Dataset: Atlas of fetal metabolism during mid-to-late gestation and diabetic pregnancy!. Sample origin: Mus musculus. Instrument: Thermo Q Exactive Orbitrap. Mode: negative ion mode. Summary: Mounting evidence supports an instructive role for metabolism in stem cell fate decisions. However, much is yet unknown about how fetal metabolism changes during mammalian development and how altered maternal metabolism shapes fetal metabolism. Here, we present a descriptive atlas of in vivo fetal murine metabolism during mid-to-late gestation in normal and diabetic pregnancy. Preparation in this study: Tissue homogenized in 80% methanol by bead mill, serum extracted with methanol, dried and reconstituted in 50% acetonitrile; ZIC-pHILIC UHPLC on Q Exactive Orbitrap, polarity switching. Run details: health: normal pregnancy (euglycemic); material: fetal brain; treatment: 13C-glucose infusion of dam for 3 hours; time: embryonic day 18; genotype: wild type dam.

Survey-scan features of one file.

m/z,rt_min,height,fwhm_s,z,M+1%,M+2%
156.011,19.92,8.0e3,31,-,-,-
298.875,19.98,4.0e4,31,-,-,-
382.816,19.98,3.9e4,28,-,-,-
278.876,19.98,3.9e4,28,-,-,-
442.766,19.98,1.6e4,31,-,-,-
266.891,19.98,1.5e4,31,-,-,-
343.957,19.98,1.5e4,24,-,-,-
192.914,19.98,1.1e4,35,-,-,-
502.758,19.98,1.1e4,20,-,-,-
280.874,19.98,1.0e4,21,-,-,-
362.819,19.98,9.5e3,17,-,-,-
141.054,19.98,8.5e3,31,-,-,-
260.878,20.03,1.5e5,31,-,-,-
216.930,20.03,5.5e4,38,-,-,-
304.868,20.03,5.2e4,28,-,-,-
360.823,20.03,3.2e4,31,-,-,-
262.877,20.03,2.8e4,28,-,-,-
320.832,20.03,2.3e4,31,-,-,-
426.794,20.03,2.1e4,21,-,-,-
448.787,20.03,2.0e4,21,-,-,-
256.862,20.03,1.8e4,24,-,-,-
364.847,20.03,1.7e4,24,-,-,-
324.854,20.03,1.5e4,21,-,-,-
332.864,20.03,1.4e4,31,-,-,-
409.929,20.03,1.2e4,21,-,-,-
338.843,20.03,1.2e4,21,-,-,-
158.936,20.03,1.2e4,73,-,-,-
387.947,20.03,1.2e4,24,-,-,-
384.814,20.03,1.1e4,14,-,-,-
306.866,20.03,9.2e3,13,-,-,-
326.850,20.09,7.9e4,28,-,-,-
238.888,20.09,4.9e4,45,-,-,-
210.925,20.09,4.8e4,38,-,-,-
344.849,20.09,2.8e4,46,-,-,-
222.909,20.09,2.7e4,28,-,-,-
366.842,20.09,2.6e4,28,-,-,-
206.910,20.09,1.9e4,39,-,-,-
287.991,20.09,1.7e4,38,-,-,-
187.933,20.09,1.4e4,35,-,-,-
178.932,20.09,1.3e4,35,-,-,-
306.002,20.09,1.3e4,56,-,-,-
103.997,20.09,1.1e4,187,-,-,-
328.847,20.09,1.0e4,25,-,-,-
222.922,20.09,8.7e3,28,-,-,-
486.783,20.09,8.6e3,14,-,-,-
205.931,20.09,8.3e3,21,-,-,-
270.892,20.15,3.5e4,52,-,-,-
282.902,20.15,3.4e4,35,-,-,-
250.917,20.15,2.3e4,56,-,-,-
292.874,20.15,1.1e4,74,-,-,-
388.851,20.15,8.8e3,167,-,-,-
280.881,20.15,8.0e3,18,-,-,-
244.904,20.21,1.1e5,49,-,-,-
288.894,20.21,2.4e4,173,-,-,-
174.916,20.21,1.7e4,59,-,-,-
304.859,20.21,1.6e4,53,-,-,-
392.831,20.21,1.6e4,66,-,-,-
316.891,20.21,1.4e4,173,-,-,-
322.869,20.21,1.4e4,42,-,-,-
432.813,20.21,1.4e4,25,-,-,-
196.930,20.21,1.4e4,31,-,-,-
240.920,20.21,1.4e4,45,-,-,-
349.991,20.21,1.1e4,53,-,-,-
264.900,20.21,9.4e3,25,-,-,-
310.884,20.21,8.9e3,35,-,-,-
316.877,20.21,8.8e3,28,-,-,-
246.903,20.21,8.3e3,35,-,-,-
224.908,20.21,7.9e3,21,-,-,-
182.955,20.27,5.2e4,143,-,-,-
310.876,20.27,4.6e4,56,-,-,-
327.983,20.27,1.9e4,66,-,-,-
240.889,20.27,1.6e4,39,-,-,-
370.851,20.27,1.5e4,84,-,-,-
393.954,20.27,1.2e4,49,-,-,-
348.872,20.27,1.1e4,56,-,-,-
120.995,20.27,9.7e3,170,-,-,-
149.059,20.27,8.2e3,180,-,-,-
350.869,20.33,1.9e4,53,-,-,-
330.858,20.33,1.2e4,53,-,-,-
166.060,20.33,1.1e4,56,-,-,-
394.846,20.39,9.5e3,94,-,-,-
416.839,20.44,9.1e3,67,-,-,-
184.951,20.51,1.6e4,53,-,-,-
224.914,20.51,1.6e4,176,-,-,-
158.942,20.56,2.4e4,169,-,-,-
330.920,20.62,8.3e3,28,-,-,-
312.912,20.68,8.6e3,21,-,-,-
231.914,20.74,7.8e3,139,-,-,-
296.881,20.80,1.8e4,184,-,-,-
140.976,20.85,8.3e4,183,-,-,-
182.935,20.85,4.6e4,128,-,-,-
352.892,20.85,1.1e4,159,-,-,-
76.990,20.91,1.2e4,177,-,-,-
272.921,20.91,1.1e4,108,-,-,-
118.950,20.97,1.9e4,176,-,-,-
78.957,20.97,1.8e4,231,-,-,-
264.907,20.97,8.4e3,132,-,-,-
227.914,20.97,7.8e3,87,-,-,-
266.928,21.02,3.1e4,160,-,-,-
294.922,21.02,8.9e3,135,-,-,-
